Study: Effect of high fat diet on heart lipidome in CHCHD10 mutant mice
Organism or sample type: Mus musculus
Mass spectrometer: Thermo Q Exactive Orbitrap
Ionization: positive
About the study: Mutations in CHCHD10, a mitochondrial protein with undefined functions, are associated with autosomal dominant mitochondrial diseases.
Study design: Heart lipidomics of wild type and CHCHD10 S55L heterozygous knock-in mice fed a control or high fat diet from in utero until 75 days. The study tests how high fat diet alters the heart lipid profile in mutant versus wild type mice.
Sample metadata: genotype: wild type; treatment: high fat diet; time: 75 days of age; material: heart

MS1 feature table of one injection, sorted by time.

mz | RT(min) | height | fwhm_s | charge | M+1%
895.5298 | 15.60 | 5.5e5 | 12 | 1 | 71
750.5050 | 15.60 | 4.2e5 | 13 | 1 | 52
601.5184 | 15.62 | 1.3e6 | 22 | 1 | 47
773.5320 | 15.62 | 3.8e5 | 18 | - | -
565.4320 | 15.62 | 3.7e5 | 19 | - | -
891.5778 | 15.64 | 4.1e5 | 13 | - | -
585.3583 | 15.64 | 3.5e5 | 17 | - | -
814.5365 | 15.66 | 3.1e6 | 12 | 1 | 48
592.4602 | 15.66 | 6.2e5 | 18 | 1 | 34
816.5883 | 15.68 | 3.9e6 | 13 | 1 | 53
788.5576 | 15.68 | 3.5e6 | 13 | 1 | 51
795.5144 | 15.68 | 1.0e6 | 19 | 1 | 43
564.4287 | 15.68 | 9.8e5 | 18 | - | -
728.6032 | 15.68 | 7.7e5 | 13 | 1 | 52
657.2340 | 15.68 | 7.0e5 | 16 | 1 | 30
836.5155 | 15.68 | 6.6e5 | 11 | 1 | 51
822.5988 | 15.68 | 4.7e5 | 17 | 1 | 49
1163.7399 | 15.68 | 4.6e5 | 12 | 1 | 70
810.5330 | 15.68 | 4.3e5 | 17 | - | -
710.5925 | 15.68 | 4.2e5 | 14 | 1 | 37
890.6538 | 15.68 | 4.0e5 | 13 | 1 | 44
548.5397 | 15.68 | 3.9e5 | 13 | 1 | 32
933.5073 | 15.68 | 3.3e5 | 14 | 2 | 124
838.5705 | 15.68 | 3.1e5 | 11 | 1 | 58
852.4951 | 15.68 | 2.6e5 | 7 | 1 | 42
786.5028 | 15.70 | 5.2e6 | 11 | 1 | 49
802.4771 | 15.70 | 1.6e6 | 9 | 1 | 50
799.5179 | 15.70 | 1.6e6 | 12 | 1 | 45
714.5065 | 15.70 | 7.4e5 | 13 | 1 | 42
777.6100 | 15.70 | 4.4e5 | 11 | 1 | 52
809.4887 | 15.70 | 3.7e5 | 12 | - | -
623.5025 | 15.70 | 3.0e5 | 12 | 1 | 40
740.5580 | 15.72 | 1.5e6 | 12 | - | -
880.5809 | 15.72 | 7.0e5 | 13 | 1 | 53
815.4876 | 15.72 | 3.8e5 | 11 | 1 | 47
754.5497 | 15.76 | 1.9e6 | 18 | - | -
793.5077 | 15.76 | 9.3e5 | 13 | 1 | 79
821.5864 | 15.76 | 4.1e5 | 12 | - | -
746.5118 | 15.78 | 9.5e5 | 13 | - | -
826.5944 | 15.78 | 4.6e5 | 13 | 1 | 55
798.5029 | 15.78 | 4.3e5 | 8 | - | -
800.5768 | 15.78 | 2.6e5 | 7 | - | -
768.4923 | 15.78 | 2.5e5 | 12 | - | -
776.5225 | 15.79 | 2.1e6 | 14 | - | -
812.5149 | 15.79 | 8.0e5 | 7 | - | -
339.2886 | 15.79 | 8.0e5 | 11 | 1 | 25
892.5689 | 15.79 | 7.0e5 | 11 | 1 | 56
797.5270 | 15.79 | 5.2e5 | 8 | 1 | 58
750.5622 | 15.79 | 3.6e5 | 8 | - | -
908.6170 | 15.79 | 2.6e5 | 5 | - | -
870.5380 | 15.81 | 2.2e6 | 8 | 1 | 48
776.5579 | 15.81 | 2.1e6 | 9 | - | -
939.5417 | 15.81 | 7.8e5 | 7 | - | -
734.5748 | 15.81 | 4.5e5 | 7 | - | -
775.5452 | 15.81 | 4.0e5 | 6 | - | -
790.5372 | 15.85 | 5.5e6 | 10 | 1 | 52
913.5253 | 15.85 | 3.5e6 | 6 | 1 | 58
896.5327 | 15.85 | 1.7e6 | 6 | 1 | 72
766.5715 | 15.85 | 1.6e6 | 8 | - | -
745.5857 | 15.85 | 9.6e5 | 8 | 1 | 48
864.6185 | 15.85 | 9.3e5 | 5 | 1 | 77
926.5696 | 15.85 | 7.3e5 | 8 | 1 | 94
961.6738 | 15.85 | 6.3e5 | 3 | - | -
836.5375 | 15.87 | 9.7e5 | 6 | - | -
829.0539 | 15.89 | 3.8e6 | 16 | - | -
391.2837 | 15.89 | 1.1e6 | 16 | - | -
446.1196 | 15.89 | 1.1e6 | 14 | - | -
429.0883 | 15.89 | 4.8e5 | 6 | - | -
462.1456 | 15.91 | 2.5e6 | 12 | 1 | 34
447.1167 | 15.91 | 6.0e5 | 6 | - | -
825.5372 | 15.93 | 2.4e6 | 16 | - | -
601.5195 | 15.93 | 1.7e6 | 13 | - | -
806.4449 | 15.95 | 5.5e6 | 15 | - | -
445.1194 | 15.95 | 3.2e6 | 12 | - | -
422.7618 | 15.95 | 5.5e5 | 13 | - | -
791.5754 | 15.99 | 2.9e6 | 14 | - | -
817.5598 | 15.99 | 1.7e6 | 18 | 2 | 146
790.5715 | 16.01 | 2.8e6 | 18 | - | -
770.5665 | 16.05 | 3.7e6 | 18 | 1 | 46
569.5404 | 16.05 | 2.5e6 | 9 | - | -
831.5576 | 16.05 | 2.3e6 | 16 | - | -
627.5347 | 16.06 | 1.1e6 | 10 | - | -
653.5409 | 16.10 | 1.6e6 | 10 | - | -
480.5492 | 16.12 | 9.5e5 | 7 | - | -
764.5570 | 16.16 | 1.5e6 | 13 | 1 | 74
961.6714 | 16.16 | 8.4e5 | 12 | - | -
762.5010 | 16.16 | 7.4e5 | 10 | - | -
890.5236 | 16.16 | 6.0e5 | 9 | - | -
896.5332 | 16.18 | 1.1e6 | 9 | 1 | 59
831.0702 | 16.18 | 6.0e5 | 5 | - | -
714.5073 | 16.18 | 5.8e5 | 8 | - | -
933.5440 | 16.20 | 3.8e6 | 9 | 1 | 66
841.5571 | 16.20 | 1.6e6 | 13 | 2 | 67
818.5629 | 16.20 | 6.1e5 | 8 | - | -
870.5370 | 16.22 | 4.1e6 | 12 | 1 | 56
531.4077 | 16.22 | 1.6e6 | 24 | 1 | 38
847.5265 | 16.22 | 5.3e5 | 7 | - | -
850.6041 | 16.22 | 4.3e5 | 5 | - | -
718.5355 | 16.22 | 4.2e5 | 8 | - | -
794.5086 | 16.24 | 4.2e6 | 8 | 1 | 48
778.5743 | 16.24 | 3.0e6 | 12 | 1 | 48
913.5261 | 16.24 | 2.4e6 | 9 | 1 | 57
790.5374 | 16.24 | 1.7e6 | 13 | 1 | 56
884.6112 | 16.24 | 1.4e6 | 17 | 1 | 55
939.5404 | 16.24 | 1.1e6 | 8 | 1 | 76
955.5255 | 16.24 | 7.3e5 | 7 | - | -
929.5050 | 16.24 | 6.7e5 | 3 | - | -
778.5387 | 16.24 | 4.8e5 | 8 | - | -
949.5110 | 16.24 | 4.7e5 | 7 | - | -
781.5563 | 16.24 | 2.7e5 | 7 | - | -
445.3671 | 16.26 | 6.9e5 | 17 | - | -
776.5824 | 16.26 | 6.3e5 | 8 | - | -
429.3718 | 16.26 | 6.1e5 | 27 | - | -
391.2840 | 16.26 | 5.4e5 | 10 | - | -
792.5894 | 16.28 | 3.6e6 | 14 | 1 | 55
777.0562 | 16.30 | 1.0e6 | 7 | - | -
744.4928 | 16.30 | 9.9e5 | 9 | 1 | 57
810.5340 | 16.30 | 6.5e5 | 7 | - | -
1180.3349 | 16.30 | 5.7e5 | 6 | - | -
728.5178 | 16.31 | 3.9e6 | 10 | 1 | 42
522.5971 | 16.31 | 1.6e6 | 14 | 1 | 37
780.5501 | 16.31 | 5.8e5 | 8 | - | -
802.4901 | 16.31 | 4.3e5 | 6 | - | -
1076.8399 | 16.33 | 1.3e6 | 6 | 2 | 80
862.6214 | 16.33 | 9.6e5 | 12 | 1 | 44
726.0585 | 16.33 | 9.1e5 | 8 | - | -
1128.3375 | 16.33 | 8.0e5 | 5 | 2 | 87
881.5821 | 16.33 | 7.0e5 | 5 | - | -
388.3416 | 16.33 | 6.3e5 | 15 | - | -
730.0291 | 16.33 | 6.2e5 | 6 | 2 | 114
704.6284 | 16.35 | 1.9e6 | 10 | - | -
804.5893 | 16.35 | 9.3e5 | 14 | - | -
722.5469 | 16.35 | 6.5e5 | 7 | 2 | 90
787.5245 | 16.35 | 4.6e5 | 10 | - | -
703.6744 | 16.37 | 1.5e6 | 10 | 1 | 41
880.5812 | 16.37 | 7.4e5 | 10 | - | -
816.5480 | 16.37 | 4.1e5 | 10 | - | -
722.5107 | 16.39 | 7.2e5 | 12 | - | -
861.5364 | 16.39 | 5.7e5 | 5 | - | -
704.4770 | 16.39 | 5.2e5 | 8 | - | -
794.5665 | 16.41 | 2.5e6 | 16 | 1 | 49
880.5064 | 16.41 | 1.4e6 | 8 | 1 | 38
752.5204 | 16.41 | 8.2e5 | 9 | - | -
812.5394 | 16.41 | 5.8e5 | 13 | - | -
685.5667 | 16.41 | 5.3e5 | 3 | - | -
276.9336 | 16.41 | 3.6e5 | 8 | - | -
874.4945 | 16.43 | 2.4e6 | 8 | - | -
796.5833 | 16.43 | 1.2e6 | 10 | - | -
721.5853 | 16.43 | 8.9e5 | 8 | - | -
949.5092 | 16.43 | 6.2e5 | 5 | - | -
805.5923 | 16.43 | 5.8e5 | 16 | - | -
754.5336 | 16.45 | 1.8e6 | 7 | - | -
937.6641 | 16.47 | 1.2e6 | 6 | - | -
760.6267 | 16.49 | 2.9e6 | 9 | 1 | 40
766.5724 | 16.49 | 2.4e6 | 10 | 1 | 55
752.5561 | 16.49 | 1.5e6 | 9 | - | -
840.6226 | 16.49 | 8.4e5 | 8 | - | -
577.5181 | 16.51 | 1.8e6 | 9 | - | -
746.5127 | 16.53 | 3.0e6 | 11 | 1 | 50
578.5201 | 16.53 | 1.3e6 | 7 | - | -
820.5221 | 16.55 | 4.9e6 | 11 | 1 | 52
784.6491 | 16.55 | 3.7e6 | 14 | - | -
793.5573 | 16.55 | 1.9e6 | 8 | - | -
850.5593 | 16.60 | 3.3e6 | 13 | 1 | 53
627.4795 | 16.66 | 1.7e6 | 9 | - | -
891.5747 | 16.66 | 1.4e6 | 6 | - | -
989.6868 | 16.66 | 1.4e6 | 10 | - | -
341.3043 | 16.70 | 3.2e6 | 11 | - | -
645.5437 | 16.70 | 2.7e6 | 8 | - | -
840.5736 | 16.72 | 2.6e6 | 10 | 1 | 65
988.6825 | 16.72 | 2.4e6 | 10 | - | -
734.5096 | 16.72 | 1.8e6 | 8 | - | -
603.2923 | 16.72 | 1.3e6 | 6 | - | -
846.5412 | 16.72 | 1.2e6 | 7 | - | -
733.5227 | 16.72 | 6.7e5 | 13 | - | -
808.6848 | 16.74 | 4.0e6 | 13 | 1 | 57
830.5654 | 16.76 | 5.2e6 | 17 | 1 | 49
773.5282 | 16.76 | 1.3e6 | 5 | - | -
372.3183 | 16.76 | 1.3e6 | 6 | - | -
913.5788 | 16.77 | 3.9e6 | 9 | - | -
865.6412 | 16.77 | 2.0e6 | 8 | - | -
876.5714 | 16.77 | 2.0e6 | 8 | - | -
925.5160 | 16.77 | 1.4e6 | 13 | - | -
768.5890 | 16.77 | 9.8e5 | 9 | - | -
706.5818 | 16.77 | 8.9e5 | 6 | - | -
802.4752 | 16.79 | 1.5e6 | 5 | - | -
760.5320 | 16.81 | 9.4e5 | 6 | - | -
531.4072 | 16.83 | 1.8e6 | 14 | - | -
828.4911 | 16.83 | 1.8e6 | 8 | - | -
884.6157 | 16.83 | 1.6e6 | 13 | 1 | 78
861.6190 | 16.83 | 8.6e5 | 6 | - | -
891.6558 | 16.85 | 1.8e6 | 11 | 1 | 78
754.5771 | 16.85 | 6.9e5 | 10 | - | -
774.5434 | 16.93 | 2.2e6 | 8 | - | -
796.5244 | 16.95 | 3.2e6 | 14 | - | -
551.5031 | 16.97 | 1.7e6 | 9 | - | -
722.5118 | 16.97 | 1.7e6 | 11 | - | -
762.5272 | 16.97 | 1.3e6 | 15 | - | -
723.5149 | 16.99 | 1.3e6 | 10 | - | -
784.6445 | 17.02 | 4.6e6 | 15 | - | -
717.5905 | 17.04 | 1.4e6 | 10 | - | -
720.5527 | 17.04 | 1.2e6 | 18 | - | -
1194.8175 | 17.04 | 1.0e6 | 8 | - | -
846.5985 | 17.06 | 4.6e6 | 12 | 1 | 58
885.5467 | 17.06 | 1.7e6 | 15 | 1 | 53
700.2324 | 17.10 | 2.1e6 | 10 | 1 | 65
850.6527 | 17.10 | 7.3e5 | 9 | - | -
787.4862 | 17.12 | 1.3e6 | 6 | - | -
638.6061 | 17.12 | 1.2e6 | 9 | 1 | 50
339.2889 | 17.12 | 7.2e5 | 11 | - | -
826.5586 | 17.14 | 3.8e6 | 14 | 1 | 72
834.5266 | 17.14 | 3.3e6 | 16 | 1 | 61
842.5675 | 17.14 | 1.2e6 | 10 | - | -
822.5410 | 17.16 | 2.7e6 | 14 | - | -
860.5421 | 17.16 | 1.2e6 | 9 | 1 | 53
910.5489 | 17.16 | 8.2e5 | 9 | - | -
858.5230 | 17.16 | 6.3e5 | 8 | - | -
848.5399 | 17.18 | 7.3e5 | 8 | - | -
707.5427 | 17.18 | 7.2e5 | 5 | - | -
740.6510 | 17.18 | 5.6e5 | 13 | - | -
690.5076 | 17.20 | 9.1e5 | 13 | - | -
842.6395 | 17.20 | 4.8e5 | 12 | - | -
804.5494 | 17.22 | 3.1e6 | 14 | 1 | 48
727.5724 | 17.22 | 2.6e6 | 8 | 1 | 47
856.5831 | 17.22 | 1.9e6 | 8 | 1 | 54
910.6325 | 17.22 | 9.9e5 | 12 | - | -
778.5726 | 17.22 | 3.0e5 | 6 | - | -
778.4770 | 17.23 | 1.3e6 | 9 | - | -
724.5270 | 17.23 | 1.2e6 | 9 | 1 | 47
710.5121 | 17.23 | 6.6e5 | 6 | - | -
599.5028 | 17.25 | 2.4e6 | 10 | 1 | 58
841.6412 | 17.25 | 5.5e5 | 6 | - | -
821.5499 | 17.27 | 1.7e6 | 8 | - | -
810.5230 | 17.27 | 9.8e5 | 5 | - | -
799.5460 | 17.27 | 9.5e5 | 10 | - | -
781.6224 | 17.27 | 6.2e5 | 7 | - | -
668.6186 | 17.27 | 2.7e5 | 8 | - | -
846.5402 | 17.29 | 2.7e6 | 13 | 1 | 44
820.5470 | 17.33 | 3.0e6 | 15 | - | -
690.5421 | 17.33 | 2.5e6 | 12 | 1 | 52
840.5872 | 17.33 | 1.4e6 | 10 | 1 | 63
866.6358 | 17.33 | 9.8e5 | 6 | - | -
778.5351 | 17.35 | 2.0e6 | 10 | 1 | 59
700.5716 | 17.35 | 1.4e6 | 9 | - | -
867.6556 | 17.35 | 1.2e6 | 13 | - | -
499.5209 | 17.37 | 1.0e6 | 7 | - | -
385.3462 | 17.37 | 8.9e5 | 10 | - | -
517.5315 | 17.37 | 4.1e5 | 8 | - | -
749.6152 | 17.39 | 4.6e6 | 10 | 1 | 53
804.4930 | 17.39 | 2.1e6 | 13 | 1 | 57
784.6443 | 17.39 | 1.5e6 | 10 | - | -
784.6798 | 17.39 | 8.7e5 | 12 | - | -
391.2838 | 17.39 | 7.5e5 | 12 | - | -
736.5287 | 17.39 | 6.6e5 | 10 | - | -
853.6425 | 17.39 | 6.0e5 | 10 | - | -
847.6015 | 17.39 | 5.8e5 | 12 | - | -
784.5232 | 17.41 | 2.0e6 | 12 | - | -
653.5495 | 17.41 | 1.3e6 | 10 | 1 | 52
731.6051 | 17.41 | 7.5e5 | 14 | - | -
930.6041 | 17.43 | 1.6e6 | 12 | 1 | 66
913.5779 | 17.43 | 1.1e6 | 6 | - | -
492.4769 | 17.43 | 1.1e6 | 6 | - | -
751.6002 | 17.43 | 1.0e6 | 9 | - | -
739.5722 | 17.43 | 1.0e6 | 10 | - | -
784.4874 | 17.43 | 9.5e5 | 8 | - | -
775.5934 | 17.45 | 5.4e6 | 14 | 1 | 57
850.5567 | 17.45 | 1.3e6 | 15 | 1 | 44
651.5335 | 17.45 | 9.7e5 | 16 | - | -
911.5616 | 17.47 | 2.5e6 | 10 | - | -
856.5816 | 17.47 | 2.0e6 | 10 | - | -
716.5571 | 17.48 | 2.9e6 | 21 | - | -
823.5436 | 17.48 | 7.6e5 | 9 | - | -
814.6111 | 17.48 | 6.8e5 | 6 | - | -
657.2346 | 17.48 | 2.5e5 | 6 | - | -
804.5286 | 17.50 | 2.0e6 | 8 | 1 | 48
814.5353 | 17.50 | 8.8e5 | 9 | 1 | 64
341.3048 | 17.50 | 4.8e5 | 7 | - | -
802.5730 | 17.52 | 4.8e5 | 7 | - | -
818.5659 | 17.54 | 3.0e6 | 8 | 1 | 50
774.5895 | 17.54 | 1.9e6 | 13 | - | -
918.6858 | 17.54 | 8.0e5 | 12 | - | -
576.5712 | 17.54 | 7.9e5 | 10 | - | -
792.6869 | 17.54 | 7.3e5 | 6 | - | -
738.6205 | 17.54 | 6.5e5 | 6 | - | -
792.6653 | 17.56 | 2.5e6 | 10 | 1 | 44
738.5042 | 17.56 | 2.1e6 | 7 | 1 | 41
1191.7700 | 17.56 | 9.3e5 | 7 | 1 | 58
641.5495 | 17.56 | 6.4e5 | 8 | - | -
575.5028 | 17.58 | 1.4e6 | 12 | 1 | 34
463.3315 | 17.58 | 1.4e6 | 10 | 1 | 38
844.6192 | 17.58 | 9.3e5 | 6 | 1 | 58
762.5425 | 17.58 | 6.2e5 | 10 | - | -
918.6060 | 17.58 | 6.1e5 | 9 | - | -
793.4933 | 17.58 | 6.1e5 | 7 | - | -
652.5373 | 17.58 | 4.5e5 | 12 | - | -
594.5813 | 17.58 | 2.6e5 | 7 | - | -
848.6144 | 17.60 | 8.6e5 | 8 | - | -
864.5726 | 17.60 | 8.0e5 | 8 | - | -
692.5581 | 17.62 | 4.3e6 | 12 | 1 | 44
586.4373 | 17.62 | 1.5e6 | 10 | 1 | 30
429.3723 | 17.62 | 1.2e6 | 15 | - | -
687.5583 | 17.62 | 6.2e5 | 10 | - | -
786.4812 | 17.64 | 5.3e6 | 14 | 1 | 46
849.6469 | 17.64 | 4.2e6 | 10 | 1 | 71
364.2605 | 17.64 | 1.8e6 | 9 | - | -
518.4928 | 17.66 | 4.2e6 | 10 | 1 | 36
886.6306 | 17.66 | 3.9e6 | 14 | 1 | 63
536.5034 | 17.66 | 3.1e6 | 11 | 1 | 35
508.2819 | 17.66 | 2.6e6 | 14 | 1 | 33
385.2732 | 17.66 | 2.4e6 | 14 | - | -
749.4391 | 17.66 | 1.1e6 | 9 | - | -
654.5518 | 17.66 | 4.1e5 | 13 | - | -
526.2925 | 17.68 | 2.1e6 | 14 | 1 | 43
730.5141 | 17.68 | 1.3e6 | 11 | - | -
749.5865 | 17.68 | 1.1e6 | 14 | - | -
391.2839 | 17.68 | 6.9e5 | 15 | - | -
804.5521 | 17.70 | 1.9e6 | 13 | 1 | 53
601.5190 | 17.70 | 1.5e6 | 10 | - | -
807.6362 | 17.71 | 3.3e6 | 10 | 1 | 48
805.6419 | 17.71 | 1.1e6 | 8 | 1 | 54
532.4111 | 17.71 | 8.3e5 | 21 | - | -
386.2770 | 17.73 | 8.4e5 | 9 | - | -
718.5715 | 17.75 | 4.9e6 | 13 | 1 | 47
920.5997 | 17.75 | 3.8e6 | 9 | 1 | 60
633.5229 | 17.75 | 2.4e6 | 10 | - | -
634.5270 | 17.75 | 1.8e6 | 7 | - | -
860.5410 | 17.75 | 6.7e5 | 10 | 1 | 61
800.5183 | 17.75 | 4.5e5 | 8 | - | -
371.3152 | 17.77 | 3.5e6 | 785 | - | -
812.5000 | 17.77 | 3.1e6 | 8 | 1 | 49
875.6624 | 17.77 | 2.2e6 | 7 | 1 | 45
531.4072 | 17.77 | 2.1e6 | 46 | - | -
780.6324 | 17.77 | 1.3e6 | 5 | 1 | 53
602.5226 | 17.77 | 5.1e5 | 9 | - | -
390.2766 | 17.77 | 4.9e5 | 7 | - | -
774.4472 | 17.79 | 1.0e6 | 6 | - | -
799.6045 | 17.81 | 5.2e6 | 10 | 1 | 25
954.6078 | 17.81 | 4.0e6 | 10 | 1 | 52
833.5885 | 17.81 | 2.7e6 | 9 | - | -
764.5547 | 17.81 | 8.6e5 | 5 | - | -
591.5336 | 17.87 | 3.1e6 | 8 | - | -
774.5868 | 17.87 | 2.8e6 | 7 | - | -
915.5979 | 17.87 | 2.1e6 | 7 | - | -
836.5401 | 17.89 | 5.0e6 | 18 | - | -
656.5694 | 17.89 | 2.5e6 | 10 | - | -
932.6242 | 17.91 | 4.7e6 | 10 | 1 | 62
436.7769 | 17.93 | 1.9e6 | 6 | - | -
655.5662 | 17.94 | 5.0e6 | 10 | - | -
629.5480 | 17.96 | 4.1e6 | 13 | 1 | 51
906.6050 | 17.98 | 4.1e6 | 9 | - | -
838.5574 | 17.98 | 2.7e6 | 18 | - | -
801.5637 | 17.98 | 2.2e6 | 7 | - | -
710.5595 | 18.02 | 4.9e6 | 9 | - | -
570.5474 | 18.02 | 3.3e6 | 9 | 1 | 43
924.5986 | 18.02 | 2.7e6 | 11 | - | -
800.5565 | 18.02 | 2.5e6 | 9 | - | -
845.5895 | 18.02 | 1.4e6 | 15 | - | -
780.5911 | 18.04 | 2.3e6 | 9 | 1 | 73
857.0838 | 18.04 | 9.6e5 | 6 | - | -
733.5465 | 18.06 | 3.4e6 | 8 | - | -
716.5192 | 18.06 | 1.0e6 | 6 | - | -
814.5322 | 18.08 | 1.8e6 | 5 | - | -
391.2834 | 18.08 | 9.5e5 | 8 | - | -
770.5597 | 18.08 | 9.2e5 | 11 | - | -
531.4069 | 18.10 | 1.6e6 | 7 | - | -
796.5794 | 18.10 | 1.6e6 | 11 | - | -
770.5114 | 18.10 | 1.0e6 | 6 | - | -
806.6048 | 18.12 | 5.0e6 | 8 | 1 | 45
807.5724 | 18.12 | 2.0e6 | 14 | - | -
791.5762 | 18.12 | 1.2e6 | 10 | - | -
484.2817 | 18.12 | 1.2e6 | 11 | - | -
762.4816 | 18.12 | 1.0e6 | 7 | - | -
769.5535 | 18.14 | 4.0e6 | 17 | - | -
762.5448 | 18.14 | 3.5e6 | 9 | 1 | 64
583.5081 | 18.14 | 2.6e6 | 10 | 1 | 43
862.5584 | 18.14 | 1.4e6 | 7 | - | -
372.3186 | 18.14 | 9.9e5 | 15 | - | -
818.6039 | 18.16 | 5.8e6 | 18 | 1 | 60
862.6310 | 18.16 | 4.8e6 | 10 | 1 | 59
502.2924 | 18.16 | 1.3e6 | 7 | - | -
388.3416 | 18.16 | 4.6e5 | 7 | - | -
780.5529 | 18.17 | 1.7e6 | 15 | - | -
848.6145 | 18.17 | 1.5e6 | 8 | - | -
890.6536 | 18.19 | 3.6e6 | 8 | 1 | 49
896.5983 | 18.19 | 2.2e6 | 8 | - | -
798.5407 | 18.21 | 3.7e6 | 9 | 1 | 49
609.5223 | 18.21 | 2.6e6 | 5 | - | -
930.6058 | 18.21 | 2.2e6 | 6 | - | -
735.4841 | 18.21 | 2.0e6 | 6 | - | -
818.5679 | 18.21 | 1.7e6 | 8 | - | -
865.5778 | 18.21 | 1.5e6 | 6 | - | -
824.6084 | 18.21 | 1.4e6 | 8 | - | -
746.5661 | 18.21 | 8.7e5 | 10 | - | -
605.5495 | 18.23 | 2.1e6 | 8 | - | -
799.6024 | 18.23 | 2.0e6 | 11 | - | -
882.6064 | 18.25 | 2.1e6 | 8 | - | -
780.5887 | 18.27 | 3.4e6 | 7 | 1 | 62
753.5868 | 18.27 | 3.2e6 | 7 | 1 | 59
495.5257 | 18.27 | 2.7e6 | 6 | - | -
512.5305 | 18.29 | 4.9e6 | 9 | - | -
